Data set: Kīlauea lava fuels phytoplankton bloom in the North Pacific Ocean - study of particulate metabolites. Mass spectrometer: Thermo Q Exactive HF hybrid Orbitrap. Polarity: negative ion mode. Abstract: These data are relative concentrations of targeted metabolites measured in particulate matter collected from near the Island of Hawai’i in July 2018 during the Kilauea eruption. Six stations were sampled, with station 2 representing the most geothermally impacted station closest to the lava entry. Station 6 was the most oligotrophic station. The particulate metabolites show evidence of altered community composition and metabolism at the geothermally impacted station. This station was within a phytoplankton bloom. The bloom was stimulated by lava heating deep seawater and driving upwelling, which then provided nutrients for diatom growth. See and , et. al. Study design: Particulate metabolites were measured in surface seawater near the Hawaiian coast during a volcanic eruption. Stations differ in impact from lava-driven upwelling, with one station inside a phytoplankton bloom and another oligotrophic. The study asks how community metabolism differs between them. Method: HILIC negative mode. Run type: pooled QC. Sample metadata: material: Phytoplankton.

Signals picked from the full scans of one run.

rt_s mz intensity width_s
753 106.0400 7.2e5 4
753 60.9830 5.0e5 21
756 78.9177 1.7e6 15
758 132.0293 8.5e5 8
763 60.9830 4.7e5 9
770 78.9177 1.5e6 38
770 60.9831 4.3e5 6
774 132.9834 1.5e6 120
776 96.9687 1.0e6 26
779 62.9961 3.6e6 136
779 106.0400 8.2e5 4
782 92.9588 8.2e5 13
783 121.0434 6.5e6 7
783 117.0183 1.4e6 7
783 77.0534 7.4e5 7
788 60.9828 5.0e5 10
792 190.9745 4.4e5 167
792 61.1147 4.1e5 13
793 171.0154 5.4e5 8
794 132.9834 1.5e6 34
795 92.9588 7.9e5 8
797 80.9157 1.6e6 44
799 60.9831 5.2e5 12
799 106.0400 4.4e5 4
801 92.9588 7.2e5 64
804 96.9687 1.0e6 64
805 62.9961 3.7e6 17
808 78.9177 1.1e6 40
808 60.9830 5.5e5 10
813 60.9830 4.5e5 12
817 134.8937 1.3e6 4
817 116.9275 1.0e6 4
819 165.0186 5.5e5 9
819 61.1147 4.1e5 11
819 60.8694 3.8e5 31
819 106.0400 4.0e5 6
823 61.0006 6.0e5 39
823 133.9842 4.6e5 125
826 98.9657 3.8e5 10
828 133.0133 7.7e5 9
828 60.9832 5.6e5 7
829 346.8722 8.6e5 197
829 61.1147 3.9e5 13
830 123.9011 1.1e6 171
830 348.8699 7.9e5 196
831 76.9902 9.8e5 147
837 60.9828 5.3e5 9
841 75.9934 8.7e5 202
845 106.0400 4.8e5 6
847 148.9610 7.9e5 173
851 61.1146 3.7e5 20
853 134.9809 4.8e5 184
853 90.9702 3.1e6 201
854 135.9442 3.8e5 95
856 132.9834 1.7e6 48
858 74.9926 6.3e6 203
860 102.9876 6.8e5 159
865 171.9906 2.7e6 5
865 125.8991 4.3e5 91
865 256.8771 4.5e5 3
867 96.8885 9.7e5 14
867 213.0728 3.7e5 19
868 97.9631 3.3e6 26
868 532.7692 3.2e6 24
868 140.9765 2.3e6 6
868 216.9091 2.0e6 32
868 95.9832 1.3e6 7
868 107.9437 7.7e5 8
868 178.9122 6.9e5 17
868 227.7195 6.4e5 16
868 254.8944 5.1e5 35
869 96.9589 2.2e9 26
869 194.9270 3.3e8 26
869 314.8648 6.3e7 26
869 79.9562 2.1e7 21
869 97.9583 1.8e7 7
869 412.8322 2.2e6 18
869 292.8953 1.9e6 14
869 510.7998 8.3e5 15
869 625.7944 4.2e5 11
870 330.8423 1.5e7 26
870 195.9265 5.3e6 25
870 176.9163 5.1e6 26
870 96.7136 2.5e6 9
870 97.2052 2.5e6 9
870 334.8350 5.1e5 31
870 536.7633 4.6e5 4
871 111.9462 1.0e6 7
871 198.9186 8.8e5 22
871 96.8881 8.5e5 21
871 96.8699 6.8e5 28
871 97.0474 6.6e5 7
871 560.8764 4.5e5 20
872 98.9631 1.8e7 27
872 548.7467 1.3e6 23
872 434.8010 8.1e5 37
873 332.8379 2.1e6 26
873 100.9589 9.3e5 13
873 96.9086 9.1e5 10
873 198.9270 6.4e5 20
